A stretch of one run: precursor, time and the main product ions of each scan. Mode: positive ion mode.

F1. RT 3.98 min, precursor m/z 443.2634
Tall [over 25%]:
206.1225, 295.2058
Medium [5 to 25%]:
84.0878, 105.0777, 107.0544, 130.1275, 137.0655, 149.0655, 150.0605, 180.1070, 207.1242, 250.1489, 267.1735, 277.1950, 278.1823, 296.2082, 301.1583, 317.1541

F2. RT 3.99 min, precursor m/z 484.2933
Tall [over 25%]:
206.1220, 318.2213, 336.2320
Medium [5 to 25%]:
107.0546, 110.0778, 114.0966, 156.0826, 171.1535, 180.1073, 207.1255, 248.1282, 276.1267, 277.1950, 319.2136, 337.2332, 438.2991, 482.2899
Short [up to 5%]:
149.0644

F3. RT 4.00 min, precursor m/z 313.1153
Tall [over 25%]:
107.0548, 231.0845, 249.0950, 277.0901
Medium [5 to 25%]:
79.0613, 86.1028, 132.1076, 145.0695, 147.0500, 173.0650, 219.0788, 221.1016, 232.0867, 259.0810, 260.0867, 267.1051, 278.0918, 295.1026

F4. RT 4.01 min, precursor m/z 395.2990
Tall [over 25%]:
120.0863, 147.0858, 342.2473, 359.2728, 377.2844
Medium [5 to 25%]:
86.1021, 121.1069, 163.0811, 175.0804, 187.1174, 187.1503, 215.1110, 225.1665, 243.1796, 253.1618, 271.1732, 360.2689, 378.2846

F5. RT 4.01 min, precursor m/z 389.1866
Tall [over 25%]:
120.0860, 205.1360, 317.1608, 389.1816
Medium [5 to 25%]:
86.1021, 233.1681, 259.1547, 318.1635, 331.1754
Short [up to 5%]:
109.1060, 121.1046, 178.1252, 206.1369, 217.1018, 259.1165, 344.1177

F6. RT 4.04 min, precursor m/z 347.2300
Tall [over 25%]:
145.1064, 157.1061, 159.1218, 161.1375, 273.1716, 311.2044, 329.2142, 345.1921
Medium [5 to 25%]:
105.0752, 119.0913, 143.0901, 147.1223, 171.1221, 173.1381, 203.1118, 217.1272, 228.0532, 253.1989

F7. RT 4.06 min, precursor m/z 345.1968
Tall [over 25%]:
273.1714, 345.1923
Medium [5 to 25%]:
274.1742
Short [up to 5%]:
156.1064, 228.0527

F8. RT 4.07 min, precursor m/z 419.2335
Tall [over 25%]:
347.2071, 419.2288
Medium [5 to 25%]:
348.2102
Short [up to 5%]:
167.0753

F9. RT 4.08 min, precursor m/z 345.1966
Tall [over 25%]:
273.1710, 345.1918
Medium [5 to 25%]:
274.1750

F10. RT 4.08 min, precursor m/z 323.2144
Tall [over 25%]:
103.0809, 131.0759
Medium [5 to 25%]:
85.0694, 95.0931, 105.0743, 117.0955, 120.0911, 126.0597, 132.0794, 133.1049, 148.0810, 149.0893, 163.1190, 166.0897, 182.1213, 196.0956, 230.1190, 321.1829

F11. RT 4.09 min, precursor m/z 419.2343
Tall [over 25%]:
347.2074
Medium [5 to 25%]:
162.0616, 348.2121
Short [up to 5%]:
91.0601, 349.2153

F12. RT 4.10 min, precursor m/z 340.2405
Tall [over 25%]:
103.0815, 130.0703, 131.0752
Medium [5 to 25%]:
59.0585, 107.0536, 121.1066, 132.0773, 133.1059, 136.0822, 164.0771, 176.0748, 182.0865, 217.0742, 273.1709
Short [up to 5%]:
85.0709, 95.0554, 147.1215, 166.0900

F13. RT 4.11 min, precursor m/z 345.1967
Tall [over 25%]:
273.1713, 345.1920
Medium [5 to 25%]:
274.1753

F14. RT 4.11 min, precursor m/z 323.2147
Tall [over 25%]:
103.0806, 131.0758
Medium [5 to 25%]:
59.0574, 73.0351, 85.0706, 105.0760, 119.0899, 133.1075, 149.0844, 166.0928, 194.0856, 195.0895, 196.0941
Short [up to 5%]:
79.0615, 117.0963, 150.0877, 167.0931, 230.1215

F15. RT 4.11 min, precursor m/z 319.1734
Tall [over 25%]:
148.0809, 166.0914, 194.0856
Medium [5 to 25%]:
106.0709, 124.0814, 134.0651, 135.0729, 149.0862, 176.0754, 195.0896, 259.1479
Short [up to 5%]:
132.0857, 136.0804, 167.0953, 231.1534

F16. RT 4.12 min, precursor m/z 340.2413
Tall [over 25%]:
131.0758
Medium [5 to 25%]:
87.0536, 103.0803, 107.0890, 111.0873, 119.0875, 121.1063, 126.0990, 130.0701, 132.0767, 132.1050, 133.1067, 147.1234, 164.0765, 176.0751, 182.0848, 271.1602, 273.1726

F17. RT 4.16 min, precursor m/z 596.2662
Tall [over 25%]:
337.2559, 462.2696, 463.2730
Medium [5 to 25%]:
126.0272, 199.1524, 208.0682, 209.1367, 213.1680, 227.1472, 227.1840, 319.2454, 338.2594, 464.2709, 480.2798
Short [up to 5%]:
159.1218, 241.1994, 320.2483

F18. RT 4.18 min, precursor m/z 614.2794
Tall [over 25%]:
337.2552, 462.2697, 463.2710
Medium [5 to 25%]:
148.0092, 227.1469, 319.2467, 338.2614, 395.2592, 464.2714, 480.2802, 484.2506, 498.2907, 500.2125, 502.2610, 520.2719, 536.2354
Short [up to 5%]:
481.2827, 537.2377

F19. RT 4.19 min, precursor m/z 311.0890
Tall [over 25%]:
108.0500, 156.0167, 156.0818
Medium [5 to 25%]:
92.0554, 154.0668, 155.0741, 157.0840, 173.0631, 218.0269, 245.1077, 311.0848
Short [up to 5%]:
127.0552, 141.0587, 230.0840

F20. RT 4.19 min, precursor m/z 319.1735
Tall [over 25%]:
148.0810, 166.0914, 194.0858
Medium [5 to 25%]:
124.0814, 134.0650, 135.0725, 136.0819, 149.0862, 176.0754, 195.0896
Short [up to 5%]:
106.0704, 132.0869, 167.0933, 231.1543, 259.1479

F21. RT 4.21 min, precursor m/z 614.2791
Tall [over 25%]:
337.2565, 462.2707, 463.2736
Medium [5 to 25%]:
126.0270, 148.0094, 319.2470, 338.2582, 395.2587, 464.2731, 480.2798, 481.2824, 484.2508, 498.2898, 500.2152, 502.2610, 520.2715, 536.2357
Short [up to 5%]:
468.2408

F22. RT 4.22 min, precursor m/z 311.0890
Tall [over 25%]:
108.0502, 156.0165, 156.0819
Medium [5 to 25%]:
92.0554, 154.0661, 155.0738, 157.0846, 173.0636, 218.0267, 245.1073
Short [up to 5%]:
109.0529, 125.0638, 127.0557, 141.0583, 230.0835

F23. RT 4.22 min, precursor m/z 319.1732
Tall [over 25%]:
108.0865, 136.0804, 148.0810, 150.0967, 166.0916, 168.1062, 194.0866
Medium [5 to 25%]:
124.0812, 126.0961, 132.0865, 134.0653, 135.0738, 149.0858, 167.0919, 176.0741, 178.0902, 196.1012, 275.1793

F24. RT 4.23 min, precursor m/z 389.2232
Tall [over 25%]:
317.1965, 389.2178
Medium [5 to 25%]:
318.2007
Short [up to 5%]:
319.2012

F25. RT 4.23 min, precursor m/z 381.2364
Tall [over 25%]:
147.1218, 175.1161, 193.1269, 345.2106, 363.2197
Medium [5 to 25%]:
95.0904, 105.0750, 107.0908, 119.0901, 148.1255, 151.0797, 157.1062, 165.1327, 176.1203, 194.1307, 301.1572, 327.2011, 346.2131

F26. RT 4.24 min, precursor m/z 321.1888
Tall [over 25%]:
108.0862, 126.0965, 136.0811, 150.0967, 168.1066, 178.0912
Medium [5 to 25%]:
83.0913, 109.0899, 134.0653, 134.1019, 137.0845, 148.0806, 151.0993, 166.0900, 194.0856, 196.1017, 233.1690, 275.1779

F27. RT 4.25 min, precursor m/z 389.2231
Tall [over 25%]:
317.1971, 389.2173
Medium [5 to 25%]:
318.2010
Short [up to 5%]:
285.1160

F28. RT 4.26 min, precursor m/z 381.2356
Tall [over 25%]:
147.1214, 175.1165, 193.1276, 273.1638, 301.1582
Medium [5 to 25%]:
105.0747, 165.1329, 302.1642, 345.2118, 363.2201
Short [up to 5%]:
95.0914, 119.0910, 157.1064, 159.1199, 176.1201, 187.1474, 194.1308, 259.1467

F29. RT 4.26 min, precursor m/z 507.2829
Tall [over 25%]:
382.2611, 435.2596, 507.2795
Medium [5 to 25%]:
85.0360, 119.0907, 126.0270, 144.1055, 175.1530, 180.1067, 185.1371, 203.1467, 221.1575, 297.1857, 381.2795, 383.2649, 436.2618
Short [up to 5%]:
137.1010, 251.1471

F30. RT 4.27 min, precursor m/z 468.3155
Tall [over 25%]:
110.0768, 156.0820, 468.3091
Medium [5 to 25%]:
111.0790, 157.0842, 180.1071, 187.1494, 188.1521, 344.1778, 345.1841, 422.3046, 423.3035, 466.2940
Short [up to 5%]:
95.0659, 112.0922, 166.0923, 346.1916, 420.2831

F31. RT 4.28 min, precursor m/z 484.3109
Tall [over 25%]:
359.1645, 360.1668, 484.3040
Medium [5 to 25%]:
110.0775, 156.0818, 438.2998
Short [up to 5%]:
93.0764, 145.1055, 147.1228, 149.1018, 180.1068, 342.1529, 439.2986, 466.3002, 482.2981

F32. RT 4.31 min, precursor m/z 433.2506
Tall [over 25%]:
361.2232
Medium [5 to 25%]:
362.2253

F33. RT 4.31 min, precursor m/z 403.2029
Tall [over 25%]:
331.1755, 403.1974
Medium [5 to 25%]:
273.1707, 332.1793, 345.1912

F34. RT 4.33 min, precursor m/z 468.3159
Tall [over 25%]:
110.0766, 156.0818, 180.1065
Medium [5 to 25%]:
109.1065, 157.0846, 168.0707, 303.1725, 347.1636, 422.3042, 466.2933
Short [up to 5%]:
111.0803, 181.1086, 423.3047

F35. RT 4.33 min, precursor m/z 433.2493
Tall [over 25%]:
361.2225, 433.2430
Medium [5 to 25%]:
362.2260

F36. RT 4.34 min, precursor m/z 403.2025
Tall [over 25%]:
331.1756
Medium [5 to 25%]:
273.1711, 332.1779, 345.1917
Short [up to 5%]:
273.1345, 333.1827

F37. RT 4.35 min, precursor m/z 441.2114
Tall [over 25%]:
145.0334, 177.0592
Medium [5 to 25%]:
178.0627, 265.1593
Short [up to 5%]:
117.0393, 146.0365, 149.0647

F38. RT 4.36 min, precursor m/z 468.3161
Tall [over 25%]:
110.0767, 156.0818, 180.1067, 468.3091
Medium [5 to 25%]:
157.0849, 303.1751, 347.1643, 422.3029
Short [up to 5%]:
95.0667, 111.0795, 168.0709, 423.3036, 466.2951

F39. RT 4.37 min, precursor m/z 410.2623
Tall [over 25%]:
85.0353, 123.0487, 149.0662, 177.0589, 249.1521, 271.1747, 408.2761
Medium [5 to 25%]:
84.0878, 107.0913, 145.0343, 147.0504, 157.1063, 180.1069, 201.0918, 221.1580, 277.2205, 357.2645, 392.3289

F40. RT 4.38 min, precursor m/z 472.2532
Tall [over 25%]:
180.1069
Medium [5 to 25%]:
131.0760, 156.0817, 168.0712, 181.1101, 303.1741, 347.1628, 469.3144
Short [up to 5%]:
110.0769, 124.0806, 348.1681, 351.1897, 405.2461

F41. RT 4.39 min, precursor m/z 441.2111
Tall [over 25%]:
145.0333, 177.0594
Medium [5 to 25%]:
178.0630, 265.1585, 269.1949
Short [up to 5%]:
117.0397, 131.0770, 137.0666, 146.0370, 149.0630, 150.0656, 251.1828, 439.3149

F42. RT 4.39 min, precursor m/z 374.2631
Tall [over 25%]:
85.0344, 149.1373, 167.1477, 231.1634, 269.1797
Medium [5 to 25%]:
93.0760, 121.1065, 123.1210, 133.1070, 144.1076, 145.1082, 150.1400, 159.1232, 195.1414, 213.1534, 297.1768, 315.1841, 355.2648

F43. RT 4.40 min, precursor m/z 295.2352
Tall [over 25%]:
124.0820, 164.0759, 211.1273, 285.1635
Medium [5 to 25%]:
83.0920, 110.0649, 125.0875, 126.0971, 136.0812, 151.1164, 180.1076, 212.1334, 225.1426, 269.1343, 270.1410, 271.1471, 283.1482, 286.1668

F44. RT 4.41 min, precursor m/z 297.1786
Tall [over 25%]:
110.0656, 124.0807, 136.0813, 164.0748, 211.1266, 285.1636
Medium [5 to 25%]:
83.0926, 96.0856, 125.0878, 126.0955, 180.1070, 212.1346, 225.1436, 269.1326, 270.1393, 271.1464, 283.1475, 286.1670

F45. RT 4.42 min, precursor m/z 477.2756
Tall [over 25%]:
405.2490, 477.2693
Medium [5 to 25%]:
406.2531
Short [up to 5%]:
180.1077, 419.2658

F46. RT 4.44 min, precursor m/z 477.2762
Tall [over 25%]:
405.2493, 477.2701
Medium [5 to 25%]:
406.2515
Short [up to 5%]:
110.0770, 119.0912, 121.1060, 156.0816, 180.1077, 407.2555, 419.2629

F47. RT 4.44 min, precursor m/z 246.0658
Tall [over 25%]:
228.0524
Medium [5 to 25%]:
166.0700, 182.0645, 194.0651, 204.0525, 212.0759, 229.0558
Short [up to 5%]:
145.0701, 160.0816, 167.0764, 172.0804, 173.0902, 184.0809, 213.0814, 230.0478

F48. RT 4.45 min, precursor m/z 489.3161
Tall [over 25%]:
86.1026, 120.0858, 233.1690, 261.1640
Medium [5 to 25%]:
116.0759, 229.1578, 234.1710, 262.1673, 419.2274
Short [up to 5%]:
180.1045

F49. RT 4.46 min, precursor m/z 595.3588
Tall [over 25%]:
343.1689, 344.1756, 345.1828, 470.2674, 593.3354, 595.3506
Medium [5 to 25%]:
346.1862, 468.2518, 469.2583, 471.2708
Short [up to 5%]:
472.2727, 592.3234

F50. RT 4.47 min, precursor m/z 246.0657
Tall [over 25%]:
228.0521
Medium [5 to 25%]:
159.0320, 172.0805, 173.0887, 182.0650, 184.0815, 204.0514, 212.0764, 229.0536
Short [up to 5%]:
145.0677, 160.0810, 166.0708, 167.0760, 176.0564, 194.0639, 200.0576, 213.0804, 230.0482

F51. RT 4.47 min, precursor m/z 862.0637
Tall [over 25%]:
86.1023, 87.0611, 129.1079, 136.0811, 301.1915, 862.0519
Medium [5 to 25%]:
72.0876, 88.0443, 132.0819, 184.0773, 212.0696, 214.1204, 226.1581, 341.1392, 852.3808, 852.7250, 853.0529, 853.3875

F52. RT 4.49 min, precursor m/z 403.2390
Tall [over 25%]:
331.2126, 403.2333
Medium [5 to 25%]:
332.2157

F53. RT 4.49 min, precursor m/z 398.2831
Tall [over 25%]:
131.0757, 331.2133
Medium [5 to 25%]:
103.0806, 132.0787
Short [up to 5%]:
59.0582, 85.0703, 117.0968, 147.0858, 189.1177, 361.2874, 364.2895, 379.3010, 381.3146, 396.2489

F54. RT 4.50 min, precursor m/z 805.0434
Tall [over 25%]:
86.1028, 129.1082, 136.0810, 218.0654, 242.0634, 244.1710, 425.2165, 593.3354, 594.3351, 795.3558, 795.7010, 796.0361
Medium [5 to 25%]:
72.0871, 140.1485, 299.1436, 341.1307, 344.1720, 796.3658

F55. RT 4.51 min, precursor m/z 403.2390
Tall [over 25%]:
331.2125, 403.2333
Medium [5 to 25%]:
332.2157

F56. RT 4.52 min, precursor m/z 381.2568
Tall [over 25%]:
103.0813, 131.0754
Medium [5 to 25%]:
59.0578, 117.0959, 222.0431
Short [up to 5%]:
95.0903, 105.0774, 132.0787, 143.0909, 381.2580

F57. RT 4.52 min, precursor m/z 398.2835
Tall [over 25%]:
131.0758, 331.2124
Medium [5 to 25%]:
103.0807, 132.0797
Short [up to 5%]:
85.0715, 117.0970, 135.0869, 159.1224, 175.1377

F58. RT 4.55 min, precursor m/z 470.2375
Tall [over 25%]:
345.1479
Medium [5 to 25%]:
156.0819, 180.1080, 261.1271, 346.1512, 468.3088
Short [up to 5%]:
110.0766, 228.0532, 262.1307, 317.1524, 467.2867

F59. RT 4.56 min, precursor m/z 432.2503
Tall [over 25%]:
118.0913
Medium [5 to 25%]:
109.1070, 119.0941, 120.0713, 124.0455, 125.1011, 133.1053, 145.1071, 147.1249, 149.1377, 159.1211, 161.1369, 204.1122, 240.1111, 253.1978, 414.2368, 415.2333, 432.2448

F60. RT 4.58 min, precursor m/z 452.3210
Tall [over 25%]:
110.0765, 156.0818, 406.3091, 450.2992
Medium [5 to 25%]:
95.0658, 137.0633, 145.1048, 159.1211, 228.0499, 253.1988, 271.2102, 377.2422, 397.3121, 407.3129, 408.3279, 415.3214, 432.3472, 449.2632

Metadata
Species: Mus musculus
MS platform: impact
Study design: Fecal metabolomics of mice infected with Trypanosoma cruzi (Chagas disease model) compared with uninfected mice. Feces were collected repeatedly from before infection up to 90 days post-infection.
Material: feces
Infection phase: post
Method: LC-MS C18 positive ESI, maXis Impact
Extract: 50% methanol
Time: day 24 post-infection
Treatment: Trypanosoma cruzi infection (CL+Luc)
Latitude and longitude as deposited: 32.84 N, 117.26 W
Health: Chagas disease (infected)
Tags: Chagas, fecal, Trypanosoma cruzi
